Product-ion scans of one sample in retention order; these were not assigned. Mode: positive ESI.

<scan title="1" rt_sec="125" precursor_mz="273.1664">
<peaks>
  <Peak mz="273.165" intensity="100"/>
  <Peak mz="269.053" intensity="4"/>
  <Peak mz="266.951" intensity="5"/>
  <Peak mz="262.993" intensity="10"/>
  <Peak mz="250.975" intensity="5"/>
  <Peak mz="248.961" intensity="7"/>
  <Peak mz="243.050" intensity="7"/>
  <Peak mz="235.020" intensity="6"/>
  <Peak mz="233.950" intensity="5"/>
  <Peak mz="229.052" intensity="7"/>
  <Peak mz="221.111" intensity="6"/>
  <Peak mz="215.127" intensity="8"/>
  <Peak mz="212.109" intensity="5"/>
  <Peak mz="195.147" intensity="5"/>
  <Peak mz="176.966" intensity="5"/>
  <Peak mz="170.938" intensity="9"/>
  <Peak mz="169.015" intensity="4"/>
  <Peak mz="167.001" intensity="9"/>
  <Peak mz="164.118" intensity="7"/>
  <Peak mz="163.083" intensity="9"/>
  <Peak mz="153.037" intensity="6"/>
  <Peak mz="131.090" intensity="8"/>
  <Peak mz="130.065" intensity="7"/>
  <Peak mz="130.021" intensity="7"/>
</peaks>
</scan>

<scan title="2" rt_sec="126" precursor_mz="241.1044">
<peaks>
  <Peak mz="241.105" intensity="100"/>
  <Peak mz="230.044" intensity="7"/>
  <Peak mz="222.078" intensity="11"/>
  <Peak mz="213.081" intensity="12"/>
  <Peak mz="212.073" intensity="7"/>
  <Peak mz="206.057" intensity="12"/>
  <Peak mz="205.980" intensity="7"/>
  <Peak mz="189.006" intensity="7"/>
  <Peak mz="183.079" intensity="7"/>
  <Peak mz="146.993" intensity="5"/>
  <Peak mz="109.102" intensity="6"/>
  <Peak mz="105.032" intensity="8"/>
</peaks>
</scan>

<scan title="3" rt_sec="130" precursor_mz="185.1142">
<peaks>
  <Peak mz="185.115" intensity="100"/>
  <Peak mz="181.949" intensity="8"/>
  <Peak mz="181.122" intensity="8"/>
  <Peak mz="180.018" intensity="7"/>
  <Peak mz="177.978" intensity="5"/>
  <Peak mz="167.025" intensity="9"/>
  <Peak mz="165.995" intensity="9"/>
  <Peak mz="164.999" intensity="8"/>
  <Peak mz="163.967" intensity="5"/>
  <Peak mz="163.118" intensity="4"/>
  <Peak mz="161.970" intensity="10"/>
  <Peak mz="161.950" intensity="6"/>
  <Peak mz="159.978" intensity="7"/>
  <Peak mz="158.984" intensity="7"/>
  <Peak mz="154.079" intensity="7"/>
  <Peak mz="148.966" intensity="5"/>
  <Peak mz="146.116" intensity="8"/>
  <Peak mz="145.953" intensity="5"/>
  <Peak mz="143.984" intensity="6"/>
  <Peak mz="140.964" intensity="3"/>
  <Peak mz="139.039" intensity="6"/>
  <Peak mz="135.084" intensity="4"/>
  <Peak mz="132.974" intensity="4"/>
  <Peak mz="128.939" intensity="7"/>
  <Peak mz="122.020" intensity="3"/>
  <Peak mz="114.918" intensity="4"/>
</peaks>
</scan>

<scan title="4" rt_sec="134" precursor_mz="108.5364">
<peaks>
  <Peak mz="98.074" intensity="53"/>
  <Peak mz="96.055" intensity="19"/>
  <Peak mz="96.012" intensity="100"/>
</peaks>
</scan>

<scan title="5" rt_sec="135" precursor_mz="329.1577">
<peaks>
  <Peak mz="329.157" intensity="100"/>
  <Peak mz="309.091" intensity="6"/>
  <Peak mz="308.093" intensity="3"/>
  <Peak mz="306.978" intensity="3"/>
  <Peak mz="305.119" intensity="3"/>
  <Peak mz="289.012" intensity="3"/>
  <Peak mz="286.972" intensity="2"/>
  <Peak mz="276.932" intensity="3"/>
  <Peak mz="264.989" intensity="4"/>
  <Peak mz="262.083" intensity="3"/>
  <Peak mz="261.863" intensity="3"/>
  <Peak mz="256.001" intensity="4"/>
  <Peak mz="251.032" intensity="3"/>
  <Peak mz="243.045" intensity="3"/>
  <Peak mz="212.916" intensity="3"/>
  <Peak mz="205.889" intensity="3"/>
  <Peak mz="203.801" intensity="4"/>
  <Peak mz="188.012" intensity="3"/>
  <Peak mz="136.078" intensity="5"/>
</peaks>
</scan>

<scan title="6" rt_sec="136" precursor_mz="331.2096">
<peaks>
  <Peak mz="331.210" intensity="100"/>
  <Peak mz="329.227" intensity="6"/>
  <Peak mz="329.196" intensity="2"/>
  <Peak mz="329.157" intensity="10"/>
  <Peak mz="315.134" intensity="4"/>
  <Peak mz="311.908" intensity="2"/>
  <Peak mz="308.995" intensity="6"/>
  <Peak mz="297.190" intensity="3"/>
  <Peak mz="295.049" intensity="2"/>
  <Peak mz="275.975" intensity="3"/>
  <Peak mz="270.980" intensity="3"/>
  <Peak mz="265.089" intensity="4"/>
  <Peak mz="259.009" intensity="3"/>
  <Peak mz="235.057" intensity="4"/>
  <Peak mz="205.026" intensity="3"/>
  <Peak mz="194.112" intensity="2"/>
  <Peak mz="161.024" intensity="3"/>
  <Peak mz="149.060" intensity="5"/>
  <Peak mz="145.101" intensity="5"/>
  <Peak mz="138.976" intensity="4"/>
  <Peak mz="109.101" intensity="3"/>
</peaks>
</scan>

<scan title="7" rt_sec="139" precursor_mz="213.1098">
<peaks>
  <Peak mz="213.108" intensity="100"/>
  <Peak mz="201.190" intensity="9"/>
  <Peak mz="200.863" intensity="10"/>
  <Peak mz="177.054" intensity="7"/>
  <Peak mz="172.951" intensity="5"/>
  <Peak mz="171.115" intensity="8"/>
  <Peak mz="166.046" intensity="7"/>
  <Peak mz="161.132" intensity="5"/>
  <Peak mz="161.091" intensity="8"/>
  <Peak mz="158.967" intensity="5"/>
  <Peak mz="149.936" intensity="10"/>
  <Peak mz="143.996" intensity="44"/>
  <Peak mz="138.089" intensity="5"/>
  <Peak mz="113.057" intensity="6"/>
  <Peak mz="84.959" intensity="8"/>
</peaks>
</scan>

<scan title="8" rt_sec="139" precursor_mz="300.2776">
<peaks>
  <Peak mz="300.281" intensity="100"/>
  <Peak mz="295.210" intensity="12"/>
  <Peak mz="289.922" intensity="6"/>
  <Peak mz="264.172" intensity="7"/>
  <Peak mz="263.731" intensity="6"/>
  <Peak mz="253.757" intensity="8"/>
  <Peak mz="252.939" intensity="9"/>
  <Peak mz="242.087" intensity="10"/>
  <Peak mz="236.159" intensity="6"/>
  <Peak mz="235.172" intensity="10"/>
  <Peak mz="234.131" intensity="12"/>
  <Peak mz="221.947" intensity="8"/>
  <Peak mz="217.998" intensity="9"/>
  <Peak mz="217.953" intensity="7"/>
  <Peak mz="216.976" intensity="6"/>
  <Peak mz="209.149" intensity="7"/>
  <Peak mz="202.995" intensity="7"/>
  <Peak mz="186.997" intensity="7"/>
  <Peak mz="186.948" intensity="8"/>
  <Peak mz="185.077" intensity="10"/>
  <Peak mz="182.961" intensity="6"/>
  <Peak mz="163.013" intensity="13"/>
  <Peak mz="159.074" intensity="7"/>
  <Peak mz="140.143" intensity="17"/>
  <Peak mz="132.983" intensity="7"/>
  <Peak mz="119.084" intensity="7"/>
  <Peak mz="85.101" intensity="7"/>
  <Peak mz="84.962" intensity="9"/>
</peaks>
</scan>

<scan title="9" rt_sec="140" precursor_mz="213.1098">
<peaks>
  <Peak mz="213.109" intensity="100"/>
  <Peak mz="201.036" intensity="13"/>
  <Peak mz="198.021" intensity="8"/>
  <Peak mz="181.003" intensity="5"/>
  <Peak mz="179.029" intensity="9"/>
  <Peak mz="173.914" intensity="6"/>
  <Peak mz="169.023" intensity="7"/>
  <Peak mz="162.007" intensity="6"/>
  <Peak mz="150.940" intensity="6"/>
  <Peak mz="143.976" intensity="8"/>
  <Peak mz="131.927" intensity="7"/>
  <Peak mz="131.000" intensity="5"/>
  <Peak mz="125.988" intensity="9"/>
</peaks>
</scan>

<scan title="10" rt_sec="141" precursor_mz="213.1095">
<peaks>
  <Peak mz="213.109" intensity="100"/>
  <Peak mz="204.012" intensity="10"/>
  <Peak mz="200.117" intensity="10"/>
  <Peak mz="195.910" intensity="5"/>
  <Peak mz="192.059" intensity="11"/>
  <Peak mz="190.975" intensity="5"/>
  <Peak mz="184.923" intensity="5"/>
  <Peak mz="179.040" intensity="10"/>
  <Peak mz="172.960" intensity="9"/>
  <Peak mz="171.997" intensity="7"/>
  <Peak mz="167.012" intensity="6"/>
  <Peak mz="164.999" intensity="6"/>
  <Peak mz="162.007" intensity="10"/>
  <Peak mz="143.995" intensity="6"/>
  <Peak mz="84.960" intensity="23"/>
</peaks>
</scan>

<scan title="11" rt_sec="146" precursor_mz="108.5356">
<peaks>
  <Peak mz="98.874" intensity="6"/>
  <Peak mz="96.009" intensity="35"/>
  <Peak mz="95.012" intensity="30"/>
  <Peak mz="90.945" intensity="10"/>
  <Peak mz="87.005" intensity="100"/>
</peaks>
</scan>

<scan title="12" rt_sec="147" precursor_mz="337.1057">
<peaks>
  <Peak mz="337.108" intensity="100"/>
  <Peak mz="335.253" intensity="8"/>
  <Peak mz="335.191" intensity="7"/>
  <Peak mz="326.906" intensity="10"/>
  <Peak mz="321.137" intensity="6"/>
  <Peak mz="316.923" intensity="6"/>
  <Peak mz="309.090" intensity="7"/>
  <Peak mz="300.994" intensity="8"/>
  <Peak mz="294.940" intensity="9"/>
  <Peak mz="290.929" intensity="5"/>
  <Peak mz="281.095" intensity="6"/>
  <Peak mz="277.046" intensity="6"/>
  <Peak mz="261.013" intensity="8"/>
  <Peak mz="260.982" intensity="8"/>
  <Peak mz="258.926" intensity="20"/>
  <Peak mz="257.195" intensity="7"/>
  <Peak mz="228.921" intensity="9"/>
  <Peak mz="204.924" intensity="5"/>
  <Peak mz="158.059" intensity="7"/>
  <Peak mz="151.960" intensity="8"/>
  <Peak mz="137.095" intensity="11"/>
  <Peak mz="132.094" intensity="8"/>
  <Peak mz="113.061" intensity="10"/>
  <Peak mz="107.077" intensity="12"/>
  <Peak mz="93.011" intensity="7"/>
</peaks>
</scan>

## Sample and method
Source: Mus musculus
Acquired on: Bruker impact HD (Q-TOF)
Preparation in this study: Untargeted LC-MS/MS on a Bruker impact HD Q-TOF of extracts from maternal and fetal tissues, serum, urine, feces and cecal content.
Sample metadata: time: embryonic day 17.5
Dataset: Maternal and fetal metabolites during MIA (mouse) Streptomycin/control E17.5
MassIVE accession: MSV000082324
